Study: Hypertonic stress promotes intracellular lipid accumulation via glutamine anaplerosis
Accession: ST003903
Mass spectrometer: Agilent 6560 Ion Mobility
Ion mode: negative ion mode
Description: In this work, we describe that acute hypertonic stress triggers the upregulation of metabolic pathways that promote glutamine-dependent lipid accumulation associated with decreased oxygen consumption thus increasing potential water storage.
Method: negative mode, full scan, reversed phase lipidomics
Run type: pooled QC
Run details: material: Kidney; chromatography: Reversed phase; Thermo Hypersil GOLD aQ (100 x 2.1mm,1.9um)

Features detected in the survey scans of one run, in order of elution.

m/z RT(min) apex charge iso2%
301.0054 1.50 8.6e3 - -
355.0138 1.52 9.2e3 - -
239.1283 1.53 1.5e4 - -
351.0074 1.53 8.1e3 - -
286.9956 1.66 7.8e3 - -
478.3011 1.75 1.0e4 1 -
279.1959 1.81 9.8e3 1 -
174.9553 1.83 1.4e4 - -
130.9658 1.93 1.7e4 - -
180.9736 2.19 9.2e3 - -
180.9880 2.86 8.0e3 - -
204.9903 2.89 9.7e3 - -
224.9974 2.91 8.5e3 - -
279.1960 2.94 8.6e3 - -
276.9939 3.02 9.3e3 - -
230.9869 3.02 8.4e3 - -
355.0149 3.04 1.2e4 - -
478.3012 3.06 1.1e4 1 -
242.9880 3.06 9.6e3 - -
294.9992 3.06 8.3e3 - -
254.9870 3.11 9.3e3 - -
336.9982 3.11 7.9e3 - -
385.0109 3.12 8.0e3 - -
286.9977 3.14 1.2e4 - -
269.0005 3.14 1.1e4 - -
242.9897 3.17 1.1e4 - -
313.0052 3.17 8.6e3 - -
299.0013 3.17 8.6e3 - -
391.0038 3.19 1.3e4 1 -
522.3272 3.19 1.1e4 - -
246.9999 3.19 1.0e4 - -
387.0170 3.21 8.8e3 - -
369.0022 3.22 1.3e4 - -
319.0009 3.24 1.2e4 - -
301.0028 3.24 1.1e4 - -
280.9972 3.24 9.7e3 - -
429.0145 3.26 8.5e3 - -
298.9961 3.27 9.6e3 - -
335.0023 3.27 9.3e3 - -
273.0085 3.27 8.7e3 - -
363.0061 3.29 1.1e4 - -
274.9964 3.29 9.9e3 - -
365.0119 3.29 9.3e3 - -
252.9906 3.29 8.1e3 - -
313.0027 3.31 9.5e3 - -
327.0007 3.31 9.1e3 - -
343.0025 3.31 8.6e3 - -
515.0173 3.32 1.3e4 - -
473.0111 3.32 1.2e4 - -
437.0152 3.32 1.1e4 - -
389.0065 3.32 1.0e4 - -
349.0040 3.32 9.2e3 - -
244.9953 3.32 7.8e3 - -
445.0117 3.34 1.1e4 - -
284.9989 3.34 1.0e4 - -
298.1559 3.34 9.9e3 - -
329.0039 3.34 8.6e3 - -
423.0082 3.36 1.5e4 - -
487.0172 3.36 1.3e4 1 -
509.0190 3.36 1.0e4 - -
353.0066 3.36 9.8e3 - -
230.9869 3.36 8.0e3 - -
315.0011 3.36 8.0e3 - -
537.0183 3.37 1.4e4 - -
465.0152 3.37 1.2e4 - -
527.0204 3.37 1.1e4 - -
497.0187 3.37 1.1e4 - -
324.9984 3.37 1.0e4 - -
367.0056 3.37 1.0e4 - -
331.0018 3.37 1.0e4 - -
236.9965 3.37 9.5e3 - -
303.0016 3.37 8.5e3 - -
505.0147 3.39 1.2e4 - -
579.0246 3.39 1.2e4 - -
629.0284 3.39 1.1e4 - -
495.0177 3.39 1.1e4 - -
563.0220 3.39 1.0e4 - -
501.0190 3.39 1.0e4 - -
387.0100 3.39 1.0e4 - -
385.0089 3.39 9.7e3 - -
569.0228 3.41 1.2e4 - -
441.0075 3.41 1.1e4 - -
447.0160 3.41 1.1e4 - -
549.0191 3.41 1.1e4 - -
419.0101 3.41 1.1e4 - -
381.0071 3.41 1.0e4 - -
276.9950 3.41 1.0e4 - -
543.0237 3.41 9.5e3 - -
475.0158 3.41 9.5e3 - -
307.0015 3.42 1.2e4 - -
551.0228 3.42 1.2e4 - -
397.0103 3.42 1.1e4 - -
481.0155 3.42 1.1e4 - -
427.0115 3.42 1.1e4 - -
591.0260 3.42 1.1e4 - -
371.0080 3.42 1.0e4 - -
567.0212 3.42 1.0e4 - -
317.0025 3.42 1.0e4 - -
525.0207 3.42 1.0e4 - -
403.0106 3.42 9.7e3 - -
433.0116 3.44 1.4e4 - -
469.0174 3.44 1.2e4 - -
435.0112 3.44 1.1e4 - -
453.0119 3.44 1.1e4 - -
587.0227 3.44 1.1e4 - -
409.0058 3.44 8.7e3 - -
283.0009 3.44 8.7e3 - -
803.0449 3.44 8.1e3 - -
355.0100 3.46 1.2e4 - -
561.0256 3.46 1.1e4 1 -
421.0102 3.46 1.1e4 - -
533.0204 3.46 1.1e4 - -
665.0326 3.46 1.1e4 - -
485.0149 3.46 1.1e4 - -
477.0169 3.46 1.1e4 - -
463.0148 3.46 1.1e4 - -
615.0274 3.46 1.1e4 - -
395.0086 3.46 1.0e4 - -
535.0196 3.46 1.0e4 - -
517.0175 3.46 1.0e4 - -
659.0317 3.46 9.4e3 1 -
649.0255 3.46 8.0e3 1 -
243.1596 3.47 1.4e4 - -
357.0013 3.47 1.4e4 - -
339.0054 3.47 1.3e4 - -
413.0087 3.47 1.2e4 - -
417.0105 3.47 1.1e4 - -
625.0305 3.47 1.1e4 - -
411.0094 3.47 1.0e4 - -
479.0189 3.47 1.0e4 - -
407.0051 3.47 1.0e4 - -
377.0061 3.47 1.0e4 - -
585.0242 3.47 9.7e3 - -
573.0239 3.47 9.6e3 - -
507.0181 3.47 9.3e3 - -
621.0302 3.47 9.3e3 - -
457.0123 3.47 9.1e3 - -
743.0374 3.47 9.0e3 1 -
703.0369 3.47 8.9e3 - -
719.0387 3.47 8.9e3 - -
321.0065 3.47 8.8e3 - -
539.0220 3.47 8.6e3 - -
425.0106 3.47 8.5e3 - -
617.0291 3.47 8.5e3 - -
653.0329 3.47 8.4e3 - -
483.0141 3.49 1.2e4 - -
415.0129 3.49 1.2e4 - -
449.0133 3.49 1.1e4 - -
523.0166 3.49 1.0e4 - -
695.0332 3.49 9.7e3 - -
697.0349 3.49 9.6e3 1 -
605.0258 3.49 9.2e3 - -
603.0263 3.49 9.2e3 - -
298.9993 3.49 8.9e3 - -
723.0367 3.49 8.8e3 - -
753.0416 3.49 8.5e3 - -
821.0466 3.49 7.7e3 - -
595.0243 3.51 1.1e4 - -
645.0291 3.51 1.0e4 - -
499.0172 3.51 1.0e4 - -
336.9984 3.51 1.0e4 - -
593.0276 3.51 1.0e4 - -
503.0165 3.51 1.0e4 - -
589.0274 3.51 9.7e3 - -
657.0330 3.51 9.7e3 - -
553.0210 3.51 9.2e3 - -
759.0388 3.51 8.1e3 - -
601.0265 3.52 1.2e4 - -
531.0197 3.52 1.1e4 - -
555.0190 3.52 1.1e4 - -
683.0333 3.52 1.1e4 1 83
663.0293 3.52 9.6e3 - -
254.9876 3.52 9.3e3 - -
489.0146 3.52 9.3e3 - -
649.0290 3.52 9.2e3 - -
255.0041 3.52 7.6e3 - -
401.0072 3.54 1.3e4 - -
565.0227 3.54 1.2e4 - -
431.0108 3.54 1.1e4 - -
597.0259 3.54 1.1e4 - -
675.0344 3.54 1.1e4 - -
492.3168 3.54 1.0e4 1 -
381.0075 3.54 1.0e4 - -
655.0324 3.54 9.7e3 - -
571.0237 3.54 9.7e3 - -
639.0323 3.54 9.6e3 - -
459.0136 3.54 9.0e3 - -
761.0408 3.54 8.9e3 - -
789.0440 3.54 8.4e3 - -
829.0460 3.54 8.0e3 - -
399.0096 3.56 1.1e4 - -
513.0185 3.56 1.0e4 - -
575.0257 3.56 9.9e3 - -
691.0337 3.56 9.6e3 - -
631.0280 3.56 9.3e3 - -
671.0351 3.56 9.1e3 - -
737.0397 3.56 8.8e3 - -
717.0380 3.56 8.5e3 - -
765.0424 3.56 8.4e3 - -
359.0004 3.57 1.2e4 - -
451.0134 3.57 1.2e4 - -
439.0095 3.57 1.1e4 - -
379.0059 3.57 1.1e4 - -
679.0323 3.57 1.1e4 1 -
581.0236 3.57 1.0e4 - -
511.0213 3.57 1.0e4 - -
296.9987 3.57 9.8e3 - -
264.9941 3.57 9.7e3 - -
491.0142 3.57 9.5e3 - -
635.0288 3.57 9.1e3 - -
713.0353 3.57 8.6e3 - -
809.0450 3.57 8.4e3 - -
799.0452 3.57 8.3e3 - -
693.0340 3.59 1.1e4 - -
661.0316 3.59 1.1e4 - -
264.9907 3.59 1.0e4 - -
647.0295 3.59 1.0e4 - -
375.0011 3.59 1.0e4 - -
461.0151 3.59 9.7e3 - -
443.0132 3.59 9.6e3 - -
721.0389 3.59 9.1e3 - -
733.0390 3.59 9.1e3 - -
617.0256 3.59 9.0e3 - -
767.0427 3.59 7.9e3 - -
257.1750 3.61 1.3e4 - -
471.0128 3.61 1.2e4 - -
651.0291 3.61 1.0e4 - -
623.0287 3.61 1.0e4 - -
637.0281 3.61 1.0e4 - -
599.0244 3.61 1.0e4 - -
725.0367 3.61 9.8e3 - -
775.0416 3.61 9.7e3 - -
669.0318 3.61 9.2e3 - -
385.0050 3.61 9.1e3 - -
819.0462 3.61 8.1e3 - -
779.0422 3.61 7.6e3 - -
583.0239 3.62 1.1e4 - -
607.0294 3.62 8.7e3 - -
805.0436 3.62 8.1e3 - -
745.0382 3.62 8.0e3 - -
825.0453 3.62 7.7e3 - -
333.0077 3.64 9.3e3 - -
393.0067 3.64 9.0e3 - -
309.1730 3.64 8.6e3 - -
763.0404 3.64 8.0e3 - -
303.0038 3.64 7.9e3 - -
699.0361 3.65 9.0e3 - -
705.0365 3.65 9.0e3 - -
315.0056 3.67 7.6e3 - -
361.0065 3.69 9.9e3 - -
735.0403 3.69 7.9e3 - -
783.0420 3.69 7.6e3 - -
295.2272 3.70 1.7e4 - -
286.9978 3.70 9.6e3 - -
811.0456 3.70 7.8e3 - -
347.0023 3.72 8.3e3 - -
397.0030 3.72 7.9e3 - -
586.3141 3.74 9.4e3 - -
194.0817 3.77 1.0e4 - -
343.2274 3.77 8.2e3 - -
353.1996 3.79 9.1e3 - -
113.0604 3.80 1.2e4 - -
271.1908 3.82 1.6e4 - -
929.6477 3.84 8.0e3 - -
959.5953 3.85 1.0e4 1 -
421.2254 3.87 2.0e4 1 -
161.0452 3.90 2.0e4 - -
499.3033 3.90 9.4e3 - -
556.3282 3.92 1.2e4 1 -
606.3845 3.92 1.0e4 - -
145.0501 3.94 2.0e4 - -
1382.9958 3.94 1.0e4 1 45
231.0867 3.94 9.0e3 - -
620.4001 3.94 8.7e3 1 -
187.0605 3.94 7.9e3 - -
276.9945 3.94 7.7e3 - -
173.0450 3.95 1.8e4 - -
159.0660 3.97 1.0e4 - -
245.1021 3.97 9.0e3 - -
618.3846 3.97 8.2e3 - -
782.5721 3.97 8.0e3 - -
481.2568 3.99 1.5e4 1 -
174.9555 3.99 1.3e4 - -
452.2759 4.00 1.4e4 1 -
528.2736 4.00 1.2e4 1 -
273.0137 4.00 8.9e3 - -
241.0078 4.02 1.1e4 - -
162.9827 4.02 1.0e4 - -
562.3149 4.04 1.2e4 1 -
285.2065 4.05 1.5e4 - -
911.5958 4.07 1.4e4 1 -
265.1474 4.07 1.0e4 - -
590.3886 4.07 7.7e3 - -
985.6114 4.10 2.3e4 1 25
321.2428 4.10 1.4e4 - -
297.1530 4.10 1.0e4 - -
424.2462 4.10 7.7e3 - -
1049.6631 4.12 8.6e3 1 -
297.2428 4.14 1.7e4 - -
295.2272 4.15 2.1e4 - -
578.3536 4.15 1.2e4 1 -
552.3074 4.17 9.0e3 - -
268.9991 4.17 7.7e3 - -
566.3106 4.20 1.1e4 1 -
389.2552 4.22 2.1e4 1 -
552.2737 4.22 9.6e3 - -
961.6114 4.25 1.8e4 1 -
993.5934 4.25 1.1e4 1 -
317.2106 4.25 8.7e3 - -
1017.5925 4.25 8.1e3 1 -
616.3270 4.27 1.6e4 1 -
1025.5614 4.27 1.2e4 1 -
528.3058 4.34 2.2e4 1 -
299.2218 4.34 1.3e4 - -
317.0042 4.37 8.0e3 - -
568.2652 4.38 1.5e4 1 -
284.2232 4.38 9.8e3 - -
1001.5619 4.40 1.7e4 1 26
347.2585 4.40 1.1e4 - -
529.2756 4.40 8.9e3 - -
281.0008 4.40 8.2e3 - -
415.2708 4.43 8.9e3 - -
504.3087 4.45 1.3e4 1 -
466.2934 4.45 9.6e3 - -
514.3372 4.45 8.7e3 - -
409.2365 4.47 1.3e4 - -
254.9876 4.47 8.0e3 - -
417.0114 4.48 7.7e3 - -
571.2883 4.52 2.0e4 - -
269.2119 4.58 1.0e4 - -
301.0034 4.58 8.0e3 - -
488.2782 4.62 1.2e4 - -
534.3271 4.63 1.4e4 - -
559.3742 4.63 1.0e4 - -
488.3210 4.65 1.6e4 1 -
313.2376 4.65 1.0e4 - -
369.0030 4.65 8.3e3 - -
329.0050 4.65 7.9e3 - -
273.0099 4.67 7.8e3 - -
506.2891 4.72 1.2e4 1 -
433.0124 4.72 9.4e3 - -
464.2779 4.77 1.4e4 1 -
650.4029 4.77 9.9e3 1 -
276.9933 4.78 9.1e3 - -
146.9653 4.78 8.2e3 - -
242.9878 4.80 8.1e3 - -
333.0096 4.87 8.8e3 - -
284.9995 4.87 8.2e3 - -
379.0080 4.87 8.1e3 - -
242.9903 4.88 8.6e3 - -
244.9993 4.88 8.4e3 - -
433.0166 4.88 8.3e3 - -
317.0026 4.88 7.9e3 - -
512.3353 4.93 1.4e4 - -
488.3580 4.93 8.6e3 - -
997.6244 4.97 1.1e4 1 -
608.3179 5.00 1.5e4 1 -
557.3211 5.02 1.3e4 1 -
1023.6396 5.03 9.3e3 1 -
327.2531 5.03 8.5e3 - -
530.3168 5.05 1.6e4 1 -
974.6275 5.07 9.4e3 - -
339.2898 5.08 1.1e4 - -
617.3644 5.10 1.2e4 - -
623.3199 5.11 2.2e4 1 -
973.6249 5.11 1.6e4 - -
283.1120 5.11 7.9e3 - -
1030.6830 5.15 1.2e4 1 -
535.3051 5.15 1.0e4 1 -
538.3499 5.15 9.8e3 - -
512.3623 5.16 1.9e4 - -
1100.7738 5.16 1.1e4 - -
571.3764 5.16 8.5e3 - -
641.3768 5.18 1.7e4 1 -
1623.1248 5.18 1.1e4 1 -
583.3343 5.20 9.9e3 1 -
634.3341 5.21 1.3e4 1 -
1056.6992 5.21 7.7e3 1 -
556.3141 5.21 7.6e3 - -
423.3837 5.26 1.9e4 1 -
1013.7283 5.26 1.5e4 1 -
1007.6870 5.28 1.9e4 - -
999.6401 5.30 1.8e4 1 -
664.4180 5.30 1.7e4 1 -
971.6804 5.31 9.3e3 - -
964.6375 5.33 2.4e4 1 -
553.3245 5.33 1.1e4 - -
295.0014 5.33 8.0e3 - -
957.5952 5.35 1.9e4 1 -
271.2274 5.35 1.6e4 - -
546.2809 5.35 1.4e4 1 -
481.3054 5.35 1.1e4 - -
557.3013 5.35 8.6e3 - -
369.3004 5.35 7.9e3 - -
369.0021 5.35 7.7e3 - -
285.0010 5.36 7.7e3 - -
286.9980 5.38 9.4e3 - -
389.0080 5.38 7.8e3 - -
487.3095 5.40 1.3e4 - -
554.3424 5.40 1.0e4 - -
